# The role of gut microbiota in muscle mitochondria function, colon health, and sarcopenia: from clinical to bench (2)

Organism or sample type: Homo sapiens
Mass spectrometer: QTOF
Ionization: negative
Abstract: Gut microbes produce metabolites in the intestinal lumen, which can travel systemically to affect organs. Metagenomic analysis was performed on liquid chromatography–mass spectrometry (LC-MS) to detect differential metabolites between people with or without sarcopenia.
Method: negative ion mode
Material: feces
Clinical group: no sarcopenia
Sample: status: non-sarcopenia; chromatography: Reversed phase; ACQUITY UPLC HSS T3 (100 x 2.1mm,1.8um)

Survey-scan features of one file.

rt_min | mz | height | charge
0.68 | 204.000 | 1.1e4 | 1
0.68 | 485.048 | 4.7e3 | -
0.68 | 501.025 | 2.8e3 | -
0.68 | 487.047 | 2.0e3 | -
0.68 | 397.008 | 1.8e3 | -
0.69 | 343.037 | 6.6e4 | 1
0.69 | 301.026 | 6.2e3 | 1
0.69 | 189.957 | 2.5e3 | -
0.69 | 145.098 | 1.5e3 | -
0.69 | 583.027 | 1.4e3 | -
0.69 | 425.039 | 4.0e3 | 1
0.69 | 507.042 | 3.6e3 | 1
0.69 | 249.978 | 3.4e3 | -
0.70 | 523.017 | 5.5e3 | 1
0.70 | 441.015 | 2.7e3 | -
0.70 | 605.019 | 2.3e3 | 1
0.70 | 980.013 | 1.8e3 | 1
0.71 | 201.026 | 1.3e5 | -
0.71 | 283.028 | 2.6e4 | 1
0.71 | 141.017 | 2.2e4 | 1
0.71 | 365.031 | 6.6e3 | 1
0.71 | 381.006 | 4.6e3 | -
0.71 | 463.008 | 3.5e3 | 1
0.71 | 156.991 | 2.7e3 | -
0.71 | 447.033 | 2.5e3 | 1
0.71 | 143.991 | 2.2e3 | -
0.71 | 478.982 | 2.1e3 | 1
0.71 | 260.954 | 1.7e3 | -
0.71 | 620.993 | 1.6e3 | 1
0.71 | 396.980 | 1.6e3 | 1
0.71 | 276.928 | 1.6e3 | -
0.71 | 194.928 | 1.4e3 | -
0.72 | 96.960 | 4.8e4 | -
0.72 | 299.004 | 5.8e3 | -
0.72 | 178.951 | 5.0e3 | -
0.72 | 79.958 | 3.7e3 | -
0.74 | 132.030 | 2.7e3 | -
0.74 | 116.972 | 2.2e3 | -
0.74 | 88.041 | 2.0e3 | -
0.74 | 193.035 | 1.8e3 | -
